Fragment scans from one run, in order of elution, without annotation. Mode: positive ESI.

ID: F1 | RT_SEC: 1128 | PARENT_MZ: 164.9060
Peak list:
pk 121.021 48.0
pk 135.016 42.1
pk 144.985 100.0
pk 154.085 25.0

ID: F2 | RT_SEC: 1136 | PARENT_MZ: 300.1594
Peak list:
pk 123.017 53.7
pk 165.079 88.5
pk 180.013 25.7
pk 207.841 16.6
pk 208.099 13.3
pk 209.942 54.6
pk 218.943 18.8
pk 219.883 19.7
pk 227.886 19.6
pk 228.918 17.3
pk 235.978 24.9
pk 236.877 32.7
pk 237.937 18.5
pk 238.906 60.5
pk 240.001 17.3
pk 242.199 15.6
pk 251.909 15.8
pk 253.975 39.4
pk 254.851 15.9
pk 257.855 13.7
pk 275.803 24.5
pk 276.736 16.5
pk 280.048 100.0
pk 280.811 17.5
pk 281.148 20.6
pk 282.089 39.6

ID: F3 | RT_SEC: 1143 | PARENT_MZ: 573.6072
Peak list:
pk 491.210 14.2
pk 499.072 10.9
pk 509.709 17.0
pk 511.303 14.7
pk 511.609 10.4
pk 513.691 78.9
pk 514.434 17.0
pk 514.684 12.4
pk 515.304 10.0
pk 526.791 10.8
pk 527.318 7.9
pk 527.698 100.0
pk 528.775 24.8
pk 529.357 14.6
pk 531.866 8.8
pk 532.071 13.5
pk 532.521 22.2
pk 532.828 9.2
pk 533.338 18.5
pk 533.676 16.5
pk 534.029 19.3
pk 534.531 12.4
pk 535.217 17.7
pk 535.694 13.6
pk 536.078 30.2
pk 536.739 11.7
pk 537.045 9.7
pk 537.428 8.6
pk 538.426 14.1
pk 541.306 8.0
pk 543.017 22.2
pk 544.678 19.2
pk 546.929 14.5
pk 549.116 18.6
pk 550.586 11.6
pk 563.825 10.2

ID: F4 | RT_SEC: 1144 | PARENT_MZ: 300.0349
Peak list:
pk 123.073 5.5
pk 127.002 9.7
pk 130.086 5.1
pk 165.029 9.7
pk 173.170 11.7
pk 180.022 22.1
pk 187.024 5.6
pk 191.209 5.2
pk 197.244 5.0
pk 209.971 13.2
pk 227.970 10.0
pk 236.912 10.2
pk 244.060 5.0
pk 245.084 4.9
pk 247.148 5.7
pk 255.054 17.2
pk 260.993 5.4
pk 265.126 5.2
pk 277.844 9.5
pk 279.055 5.8
pk 279.304 21.5
pk 280.007 100.0
pk 280.920 19.7
pk 281.131 20.5
pk 281.874 12.0
pk 283.055 25.8
pk 284.803 8.6

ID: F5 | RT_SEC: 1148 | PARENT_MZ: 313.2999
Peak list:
pk 103.116 36.0
pk 109.092 100.0
pk 116.928 22.2
pk 131.077 33.3
pk 135.171 23.4
pk 137.097 52.1
pk 151.152 41.0
pk 173.144 18.6
pk 187.116 24.2
pk 209.127 17.3
pk 219.252 18.2
pk 233.147 17.1
pk 237.191 24.2
pk 238.991 35.1
pk 253.923 31.2
pk 257.234 69.9
pk 258.268 28.4
pk 262.272 24.0
pk 266.924 17.0
pk 283.809 19.7
pk 285.803 18.8
pk 288.886 22.1
pk 291.001 43.3
pk 291.339 33.6
pk 291.736 29.6
pk 293.064 26.9
pk 293.213 21.2
pk 293.994 42.8
pk 294.949 22.7
pk 299.955 24.8
pk 304.834 17.3
pk 309.053 24.8

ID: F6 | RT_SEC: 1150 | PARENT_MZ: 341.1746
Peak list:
pk 109.070 86.1
pk 110.052 20.7
pk 118.989 31.6
pk 120.991 19.4
pk 124.062 25.6
pk 149.055 17.8
pk 151.129 39.0
pk 153.022 25.0
pk 153.990 25.6
pk 154.959 31.1
pk 167.166 23.3
pk 171.084 32.0
pk 247.221 100.0
pk 265.226 53.6
pk 267.905 20.5
pk 271.086 18.3
pk 285.103 50.8
pk 304.228 19.9
pk 312.290 44.9
pk 314.212 19.1
pk 314.772 17.6
pk 317.856 64.7
pk 318.321 57.6
pk 318.805 81.0
pk 318.988 42.5
pk 319.692 50.8
pk 320.202 48.4
pk 321.221 23.9
pk 322.213 37.6
pk 323.255 57.1
pk 327.964 21.5
pk 329.890 20.6
pk 331.772 31.8
pk 333.272 38.8
pk 337.102 38.1
pk 337.673 18.4

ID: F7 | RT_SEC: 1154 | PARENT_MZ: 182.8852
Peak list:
pk 110.991 6.2
pk 118.022 4.9
pk 121.084 14.6
pk 122.990 5.0
pk 125.001 16.9
pk 139.049 14.1
pk 139.913 9.9
pk 141.929 64.1
pk 144.979 7.4
pk 159.849 33.9
pk 162.989 100.0
pk 163.082 13.8
pk 163.874 53.5
pk 164.924 15.0

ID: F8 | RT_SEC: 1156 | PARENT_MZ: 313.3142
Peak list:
pk 104.021 13.8
pk 107.069 27.6
pk 109.076 100.0
pk 123.073 37.1
pk 125.002 24.6
pk 135.171 17.4
pk 137.130 53.2
pk 139.084 18.0
pk 149.008 19.9
pk 149.150 16.5
pk 151.081 20.6
pk 165.054 17.0
pk 174.022 21.1
pk 191.053 17.1
pk 222.080 17.5
pk 239.141 33.0
pk 250.959 29.7
pk 256.038 16.3
pk 257.275 78.4
pk 266.901 16.8
pk 267.916 14.8
pk 269.748 15.6
pk 280.993 36.3
pk 283.726 13.5
pk 284.743 13.9
pk 289.801 27.5
pk 290.937 25.6
pk 291.716 32.8
pk 293.104 35.4
pk 293.905 38.5
pk 294.086 18.2
pk 295.772 16.5
pk 299.147 22.0
pk 299.921 37.3
pk 302.272 13.3

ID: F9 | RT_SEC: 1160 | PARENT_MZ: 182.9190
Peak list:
pk 110.916 8.4
pk 123.147 4.2
pk 125.148 5.3
pk 125.990 14.5
pk 139.896 11.2
pk 141.922 39.6
pk 142.949 8.1
pk 145.991 7.1
pk 159.927 17.4
pk 161.086 8.6
pk 163.044 100.0
pk 163.893 23.9
pk 165.019 25.4
pk 172.053 8.0
pk 178.866 4.7
pk 180.953 5.6

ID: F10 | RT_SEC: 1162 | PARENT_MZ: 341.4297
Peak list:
pk 109.083 87.5
pk 111.146 56.6
pk 112.908 39.4
pk 122.998 68.9
pk 124.949 20.6
pk 137.183 29.4
pk 173.066 20.1
pk 179.053 33.0
pk 193.240 26.2
pk 233.015 21.2
pk 259.084 20.9
pk 261.960 33.1
pk 282.927 36.3
pk 285.181 54.7
pk 293.741 28.0
pk 294.924 39.9
pk 296.785 33.3
pk 300.901 26.0
pk 314.161 34.3
pk 317.953 71.3
pk 318.241 38.8
pk 318.866 56.2
pk 319.361 100.0
pk 319.656 56.9
pk 320.117 97.9
pk 320.368 68.1
pk 321.202 76.9
pk 321.912 37.0
pk 323.172 37.1
pk 323.776 28.8
pk 324.831 21.4
pk 326.337 21.8
pk 327.894 35.3
pk 337.090 31.2
pk 337.997 20.5
pk 338.176 30.5

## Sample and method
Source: Fungi
Mass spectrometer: amaZon X
Preparation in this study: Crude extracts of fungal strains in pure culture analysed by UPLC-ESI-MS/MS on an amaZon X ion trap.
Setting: root endosphere isolate
Method: UPLC-ESI-MS/MS, amaZon X
Material: crude extract of pure fungal culture
Data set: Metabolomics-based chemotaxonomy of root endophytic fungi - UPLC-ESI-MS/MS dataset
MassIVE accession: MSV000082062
